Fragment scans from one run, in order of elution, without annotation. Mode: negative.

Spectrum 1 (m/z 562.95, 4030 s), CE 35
{"peaks": [[545.2297,0.743],[531.2159,0.506],[527.5615,0.585],[526.0259,0.830],[521.2166,0.577],[518.4312,0.530],[517.1199,1.000],[512.7866,0.641],[469.0574,0.636],[373.3420,0.693]]}

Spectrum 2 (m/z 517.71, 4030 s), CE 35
{"peaks": [[499.2099,0.115],[482.2113,1.000],[481.1297,0.101],[472.1452,0.049],[471.3729,0.045],[454.4299,0.075],[446.2979,0.062],[444.2270,0.044],[398.0635,0.058],[305.2416,0.055]]}

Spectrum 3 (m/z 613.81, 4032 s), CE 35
{"peaks": [[596.3015,0.436],[593.4517,0.349],[586.8260,0.520],[583.9827,0.925],[582.4557,1.000],[567.3091,0.560],[553.6415,0.257],[529.0197,0.287],[507.1304,0.648],[499.8669,0.261]]}

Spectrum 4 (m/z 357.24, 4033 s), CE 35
{"peaks": [[341.2417,0.158],[339.3934,1.000],[323.2415,0.068],[321.3869,0.046],[313.0105,0.055],[311.3248,0.041],[295.3123,0.037],[185.1580,0.037]]}

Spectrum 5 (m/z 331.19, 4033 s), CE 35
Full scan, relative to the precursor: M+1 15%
{"peaks": [[313.3380,1.000],[297.3044,0.038],[295.2224,0.275],[285.0202,0.040],[234.8412,0.047]]}

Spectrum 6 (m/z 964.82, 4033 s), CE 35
{"peaks": [[948.6280,0.175],[947.1616,0.240],[946.2202,0.490],[918.5587,0.882],[891.3531,0.431],[858.0765,0.169],[803.0652,1.000],[668.4055,0.192],[552.2216,0.245],[498.8005,0.220]]}

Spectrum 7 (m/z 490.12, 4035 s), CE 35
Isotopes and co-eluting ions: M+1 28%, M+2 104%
{"peaks": [[454.2088,1.000]]}

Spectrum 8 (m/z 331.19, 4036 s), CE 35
{"peaks": [[313.3058,1.000],[295.1871,0.228],[285.0721,0.046],[269.2956,0.031],[234.8824,0.049]]}

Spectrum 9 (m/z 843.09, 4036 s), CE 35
{"peaks": [[824.9123,0.192],[812.5851,1.000],[797.1322,0.609],[708.6439,0.204],[574.9557,0.162],[515.9722,0.943],[497.8192,0.296],[382.0698,0.610]]}

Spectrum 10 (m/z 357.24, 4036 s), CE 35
{"peaks": [[341.3218,0.248],[339.2625,1.000],[311.2439,0.068],[299.3477,0.034],[271.1274,0.035]]}

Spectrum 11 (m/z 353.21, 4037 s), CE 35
{"peaks": [[337.3406,0.129],[335.3652,1.000],[317.1085,0.037],[309.1325,0.055],[307.2328,0.091],[295.1790,0.046],[259.2489,0.048]]}

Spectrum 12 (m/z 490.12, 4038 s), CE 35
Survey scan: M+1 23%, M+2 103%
{"peaks": [[455.2570,0.031],[454.1611,1.000],[452.3555,0.037]]}

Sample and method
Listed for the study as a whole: food metagenome, blank sample
Acquired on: LTQ-FT (Thermo Fisher Scientific)
Run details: organism: food metagenome; food: Liquid milk
Dataset: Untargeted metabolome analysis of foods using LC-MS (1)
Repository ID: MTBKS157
